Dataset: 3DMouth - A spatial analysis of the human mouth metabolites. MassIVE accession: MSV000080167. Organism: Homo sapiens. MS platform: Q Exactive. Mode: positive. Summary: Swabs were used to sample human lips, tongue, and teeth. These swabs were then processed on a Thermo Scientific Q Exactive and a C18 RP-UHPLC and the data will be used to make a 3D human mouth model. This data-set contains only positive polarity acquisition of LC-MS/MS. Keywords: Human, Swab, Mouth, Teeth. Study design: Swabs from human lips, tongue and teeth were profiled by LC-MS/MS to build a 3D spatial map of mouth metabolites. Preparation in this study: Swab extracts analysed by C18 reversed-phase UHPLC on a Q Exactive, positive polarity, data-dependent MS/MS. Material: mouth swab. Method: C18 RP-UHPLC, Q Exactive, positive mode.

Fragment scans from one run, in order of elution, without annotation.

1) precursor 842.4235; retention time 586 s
89.060 5
91.058 5
103.076 100
104.079 5
147.047 9
147.102 27
167.055 7
225.043 4
237.079 5
239.095 13
299.061 9

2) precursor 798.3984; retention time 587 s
89.060 5
91.058 5
103.076 100
104.079 5
147.047 5
147.101 23
167.055 6
225.043 4
237.079 7
239.095 10
299.061 10

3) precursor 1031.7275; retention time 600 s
87.045 3
89.060 9
91.058 4
95.016 6
103.076 84
104.079 4
133.086 5
147.047 7
147.101 16
225.043 4
1031.720 100

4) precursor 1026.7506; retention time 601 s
81.071 5
87.046 4
89.060 12
91.059 5
95.016 6
95.087 5
103.076 99
133.088 9
147.049 7
147.101 23
199.169 100
200.173 8
227.204 5
253.216 19
255.232 23
281.252 5
309.278 68
310.282 14

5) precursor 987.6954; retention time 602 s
89.060 11
91.058 4
95.016 5
103.076 97
104.079 5
133.086 6
147.047 7
147.101 18
225.042 6
987.693 100

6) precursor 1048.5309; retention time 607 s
89.060 11
91.059 6
95.016 6
103.076 100
104.080 4
133.086 5
147.047 8
147.102 25
225.043 7
239.095 13
299.061 4

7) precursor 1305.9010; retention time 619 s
103.076 56
147.101 11
1305.899 100

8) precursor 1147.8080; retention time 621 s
89.061 3
95.017 3
103.076 32
133.087 2
147.049 2
147.101 7
893.592 2
1147.804 100

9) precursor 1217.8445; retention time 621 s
89.061 2
103.077 25
147.049 2
147.104 5
991.664 2
1217.846 100

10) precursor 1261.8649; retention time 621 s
89.061 3
95.017 2
103.076 39
147.048 2
147.102 9
255.232 3
269.250 2
1261.873 100

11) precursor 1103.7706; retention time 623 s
89.060 3
95.017 2
103.076 29
104.080 1
133.087 2
147.101 6
167.057 1
299.066 2
1103.778 100

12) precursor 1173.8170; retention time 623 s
89.060 2
95.017 1
103.076 22
104.080 1
147.049 1
147.104 4
225.046 1
255.235 1
891.581 2
947.646 1
1173.820 100

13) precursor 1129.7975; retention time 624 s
89.060 4
95.017 2
103.076 32
104.080 2
117.092 1
133.088 2
147.049 2
147.102 6
225.046 2
847.560 2
903.615 2
1129.793 100

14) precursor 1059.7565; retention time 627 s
89.061 5
95.017 4
103.076 53
117.092 2
133.087 2
147.049 3
147.104 12
225.046 3
299.066 2
1059.750 100

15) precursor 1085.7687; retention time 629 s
87.045 1
89.060 2
91.059 1
95.017 1
103.076 22
104.080 1
133.088 1
147.049 2
147.102 4
225.046 1
255.231 4
269.248 2
803.530 1
1085.767 100

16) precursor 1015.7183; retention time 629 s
87.045 4
89.060 10
95.017 6
103.076 100
104.080 5
133.088 5
147.049 6
147.103 19
225.045 4
299.068 4
447.355 4

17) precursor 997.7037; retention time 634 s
87.045 3
89.060 6
91.058 3
95.016 3
103.076 49
104.080 2
133.086 4
147.047 3
147.103 10
225.046 4
255.231 3
269.247 4
299.067 2
997.714 100

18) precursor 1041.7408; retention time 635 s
87.045 4
89.060 11
91.059 5
95.017 9
103.076 98
104.080 5
133.086 7
147.049 6
147.103 19
225.046 6
255.232 22
269.247 20
447.354 4
1041.741 100

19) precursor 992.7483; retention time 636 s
81.071 10
83.087 7
89.061 11
95.017 6
95.087 10
103.076 91
104.079 6
109.103 5
133.086 8
147.101 18
253.216 100
254.219 15
255.231 50
256.235 8
281.247 21
307.263 18
309.278 89
310.282 17

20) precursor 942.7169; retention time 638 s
83.086 4
85.103 5
87.045 5
89.061 10
103.076 68
133.086 6
147.103 13
247.205 6
291.232 6
309.278 100
310.282 20
942.728 6

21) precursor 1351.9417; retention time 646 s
103.076 24
117.888 2
147.102 4
293.071 2
396.293 2
457.671 2
537.376 2
553.870 2
1314.116 2
1351.940 100

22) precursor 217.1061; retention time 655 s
80.948 6
83.050 7
89.061 5
101.060 8
111.044 32
129.056 15
135.928 30
151.941 7
153.937 100
155.070 58
156.076 7
171.950 16
173.081 52
174.087 4
176.953 9
199.096 6
217.109 70

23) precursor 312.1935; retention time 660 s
84.961 28
107.061 17
124.089 22
148.089 37
189.113 55
192.913 40
210.921 28
214.877 18
218.868 43
220.909 26
230.140 30
238.916 31
248.900 77
254.140 32
266.911 75
267.901 21
308.899 100
312.192 20

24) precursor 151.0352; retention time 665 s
86.993 10
88.005 82
97.010 47
100.015 16
100.025 50
105.004 30
107.960 20
111.968 16
115.964 17
118.035 21
126.972 15
128.019 100
129.020 18
129.979 9
133.975 11
140.951 10
144.982 12
146.030 20

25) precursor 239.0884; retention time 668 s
84.961 100
89.061 9
102.972 23
120.983 14
155.977 17
188.958 7
192.914 32
206.892 8
206.969 8
210.925 41
216.954 24
232.915 4
234.886 7
234.940 4
234.965 54

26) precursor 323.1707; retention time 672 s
84.961 11
89.061 5
111.044 32
129.056 7
155.072 51
173.083 52
199.099 13
206.931 5
217.088 5
217.110 100
218.114 18
224.941 7
276.905 4

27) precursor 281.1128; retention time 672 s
84.961 12
89.060 27
107.072 26
147.057 8
149.072 5
175.050 16
193.097 22
208.887 18
213.892 5
219.076 100
220.083 10
226.897 8
231.899 43
236.882 31
237.086 38
241.888 19
249.914 7
259.894 39

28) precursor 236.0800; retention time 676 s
84.960 11
113.964 10
115.965 5
155.070 25
155.977 8
163.028 11
169.935 14
183.915 19
185.930 4
201.922 22
203.938 17
213.922 100
214.086 12
214.926 5
219.936 8
226.897 6
231.933 15
236.080 34

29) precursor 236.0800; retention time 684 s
113.965 6
155.070 11
163.030 5
169.933 17
183.912 18
201.926 23
203.938 18
213.922 100
214.089 4
214.926 8
219.933 10
226.898 4
231.933 18
236.080 14

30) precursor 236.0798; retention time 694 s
84.961 4
155.070 10
163.030 5
169.933 16
173.083 4
183.912 21
185.930 5
201.922 26
203.938 18
213.893 4
213.922 100
214.089 6
214.926 7
219.933 9
231.933 20

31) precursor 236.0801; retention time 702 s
84.961 6
155.072 10
163.030 5
169.935 18
183.915 22
201.922 22
203.941 19
213.922 100
214.926 8
219.934 11
231.933 17
236.080 14

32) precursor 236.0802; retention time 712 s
84.961 5
155.070 11
163.030 7
169.933 17
183.912 24
185.930 6
201.922 28
203.938 22
213.922 100
214.089 5
214.927 8
219.936 11
231.933 19
236.084 16

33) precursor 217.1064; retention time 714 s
83.050 17
89.061 9
101.060 14
111.044 49
127.077 5
129.054 20
155.070 90
155.977 4
156.074 10
173.081 75
174.087 6
176.935 4
193.947 7
194.943 74
195.943 11
199.099 8
212.954 8
217.106 100

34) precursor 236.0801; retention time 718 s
84.961 5
155.072 13
163.028 8
169.935 15
173.083 5
177.056 5
183.912 25
185.930 6
201.922 30
203.938 24
213.922 100
214.088 4
214.927 6
219.934 11
231.937 15
236.080 21
